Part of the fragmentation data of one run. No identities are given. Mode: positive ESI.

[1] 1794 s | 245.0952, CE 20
strong (>30%): 57.082 157.101 185.947
medium (5-30%): 57.993 67.932 81.981 129.974 144.161 155.988 204.854

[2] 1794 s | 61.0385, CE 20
strong (>30%): 43.983
medium (5-30%): 48.547 49.484

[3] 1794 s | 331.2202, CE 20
strong (>30%): 88.955 150.913 205.159 208.960 211.958 331.222
medium (5-30%): 115.116 173.981 178.916 179.156 196.252 224.944 226.018 277.988 280.731

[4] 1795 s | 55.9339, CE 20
strong (>30%): 41.387

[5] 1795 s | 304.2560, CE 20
strong (>30%): 163.146 166.886 267.272
medium (5-30%): 42.931 79.889 86.880 156.173 156.932 206.875 240.879 242.169 275.938 282.789

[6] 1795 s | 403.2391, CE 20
strong (>30%): 403.238
medium (5-30%): 46.076 74.079 143.964 158.005 158.195 161.869 278.696 290.983 292.330 379.394

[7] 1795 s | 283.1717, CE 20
strong (>30%): 45.033
medium (5-30%): 57.034 60.043 101.950 243.106
weak (<5%): 43.732 96.200 107.557 129.344 179.203 183.129 210.740 243.526

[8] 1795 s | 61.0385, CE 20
strong (>30%): 60.986

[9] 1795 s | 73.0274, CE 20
strong (>30%): 55.933
medium (5-30%): 47.938 55.828

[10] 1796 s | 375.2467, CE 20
strong (>30%): 375.246
medium (5-30%): 121.029 272.920
weak (<5%): 91.102 163.943 167.891 174.789 221.797 237.767 270.095 272.212 274.931 324.266

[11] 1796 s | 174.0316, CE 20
strong (>30%): 58.031 62.956 69.936 71.917 79.003 83.894 153.093

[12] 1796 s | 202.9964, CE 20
strong (>30%): 40.968 49.341 55.268 56.030 74.412 82.198 84.182 105.486 120.686

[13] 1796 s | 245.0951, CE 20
strong (>30%): 184.956
medium (5-30%): 68.076 86.927 96.017 150.926 198.905 217.836

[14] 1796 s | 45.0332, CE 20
strong (>30%): 45.031

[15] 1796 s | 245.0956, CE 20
strong (>30%): 56.050 57.072 164.145 164.985
medium (5-30%): 55.943 60.901 93.993

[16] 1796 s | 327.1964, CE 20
strong (>30%): 57.069 74.029 103.051 172.039 200.950 327.196
medium (5-30%): 112.930 116.146 135.975 196.137 253.255 255.002 279.768 295.029 311.249

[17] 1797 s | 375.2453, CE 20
strong (>30%): 375.245
medium (5-30%): 214.917 217.018 363.954
weak (<5%): 73.006 79.953 116.913 118.871 153.844 218.890 231.787 232.182 299.163 324.005 349.139 360.245 366.844

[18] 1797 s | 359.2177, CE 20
strong (>30%): 43.054 147.121
medium (5-30%): 80.114 93.047 166.850 168.070 223.128 240.845 269.883 274.764 284.075 312.760 349.821

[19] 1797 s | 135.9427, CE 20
strong (>30%): 42.012 53.001 60.986
medium (5-30%): 42.923 59.937 74.988 105.882 111.887

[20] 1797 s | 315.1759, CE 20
strong (>30%): 51.022 147.078 194.841 194.995
medium (5-30%): 106.913 188.818 192.084 201.766 262.890 295.834

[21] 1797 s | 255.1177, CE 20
strong (>30%): 43.018 133.083
medium (5-30%): 204.908 234.256

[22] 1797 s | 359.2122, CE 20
strong (>30%): 43.053 80.948 163.911 214.959 239.936
medium (5-30%): 95.018 141.980 284.960 287.119 296.933 330.868

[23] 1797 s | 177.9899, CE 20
strong (>30%): 80.999
medium (5-30%): 54.887 73.357 158.511

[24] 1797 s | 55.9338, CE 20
strong (>30%): 55.933
medium (5-30%): 40.327 40.359

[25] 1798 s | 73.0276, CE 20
strong (>30%): 43.860 53.012 60.040

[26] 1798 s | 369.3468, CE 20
strong (>30%): 61.040 161.130 189.124 235.170
medium (5-30%): 75.894 90.105 198.865 314.185 338.884 346.887 360.030

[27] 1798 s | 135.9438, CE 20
strong (>30%): 52.834 58.492 66.859 71.154 74.108 90.037 97.043 107.395 134.402

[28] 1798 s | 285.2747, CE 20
strong (>30%): 130.922 262.966
medium (5-30%): 47.037 51.999 54.935 92.908 139.094 144.958 162.906 213.937 215.942 262.808

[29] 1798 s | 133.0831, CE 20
strong (>30%): 45.032
medium (5-30%): 43.984 110.985

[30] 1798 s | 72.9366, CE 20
strong (>30%): 55.932
medium (5-30%): 58.841 63.399 67.836

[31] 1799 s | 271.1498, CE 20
strong (>30%): 53.037 69.069 132.901 167.962 168.951
medium (5-30%): 45.066 108.142 138.836 153.202 243.055

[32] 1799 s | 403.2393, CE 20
strong (>30%): 89.937 350.130 403.241
medium (5-30%): 112.860 169.117 195.884 204.135 344.952

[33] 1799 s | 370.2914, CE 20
strong (>30%): 53.039 105.068 184.871 273.253 277.821
medium (5-30%): 57.075 281.727 301.211 353.304 355.212

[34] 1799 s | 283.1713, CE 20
strong (>30%): 45.033 55.054 57.068 133.082
medium (5-30%): 46.065 47.916 55.017 60.541 61.926 72.098 95.092 100.506 103.128 119.404 125.136 126.037 136.006 143.676 166.201

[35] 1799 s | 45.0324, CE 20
strong (>30%): 41.420

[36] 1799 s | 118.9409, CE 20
strong (>30%): 54.639 72.936 74.412 94.151 96.728 97.648 101.196 106.013

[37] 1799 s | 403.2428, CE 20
strong (>30%): 403.245
medium (5-30%): 51.918 63.930 65.092 106.926 151.905 188.822 204.207 242.742 263.051 270.144 318.215 325.949 355.203 366.795 390.048

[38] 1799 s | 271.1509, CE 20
strong (>30%): 53.038 130.976 139.961 149.936 156.961
medium (5-30%): 60.940 122.850 144.845 154.047 156.051 214.246 231.111

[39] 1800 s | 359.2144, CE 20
strong (>30%): 206.907
medium (5-30%): 48.962 117.090 137.831 171.890 205.989 217.182 261.729 261.912 269.091 333.317 350.362

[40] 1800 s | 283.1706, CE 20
strong (>30%): 44.013 57.032 57.069 69.067 83.086 87.970 194.096 201.918 239.143 267.256
medium (5-30%): 57.054 69.516 70.021 98.932 146.449 163.059 171.626 192.782 201.489 202.629 237.190 244.134

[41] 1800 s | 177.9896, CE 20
strong (>30%): 44.553 44.721 51.163 56.284 62.124 94.689 105.504 113.236 139.439 169.966

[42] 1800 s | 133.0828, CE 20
strong (>30%): 55.689 57.018 61.075 62.959 65.865 94.383

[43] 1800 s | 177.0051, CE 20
strong (>30%): 132.903 135.115
medium (5-30%): 55.240 55.802 56.416 76.564 77.259 84.369 88.673 91.393 126.161 134.544 138.640 148.403 150.801 159.276

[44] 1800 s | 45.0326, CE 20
strong (>30%): 41.001

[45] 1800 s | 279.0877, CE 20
strong (>30%): 55.933 56.941 71.952 72.937 116.973 124.989 130.976 135.942 142.961 144.958 153.957 158.972 160.962 172.086 174.034 178.975
medium (5-30%): 63.049 114.982 130.017 142.977 160.002 160.114

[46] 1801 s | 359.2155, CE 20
strong (>30%): 58.073 168.866 221.084 226.960 226.984
medium (5-30%): 60.950 64.045 119.968

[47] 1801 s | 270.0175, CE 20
strong (>30%): 153.016 176.931
medium (5-30%): 51.974 100.086 262.213 268.217

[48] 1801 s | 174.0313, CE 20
strong (>30%): 49.383 66.133 75.952 89.798 129.616 160.671

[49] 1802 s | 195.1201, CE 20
strong (>30%): 45.032
medium (5-30%): 47.455 69.686 79.406 91.428 108.456 119.858 165.486

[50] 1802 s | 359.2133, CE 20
strong (>30%): 259.916
medium (5-30%): 62.946 72.912 96.855 109.138 121.878 126.059 232.120 298.929 300.339 344.759 356.894

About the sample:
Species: Homo sapiens
Instrument: Bruker TIMS tof MS
Preparation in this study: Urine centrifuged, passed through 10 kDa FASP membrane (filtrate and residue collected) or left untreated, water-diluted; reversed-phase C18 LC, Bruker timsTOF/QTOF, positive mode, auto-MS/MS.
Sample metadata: extract: FASP filtrate; material: urine; chromatography: Reversed phase; Bruker Intensity Solo 1.8 C18-2 (2.1 × 100 mm 1.8 μm 90 Å); factor: Metabolite peak Area; sample source: Urine
Dataset: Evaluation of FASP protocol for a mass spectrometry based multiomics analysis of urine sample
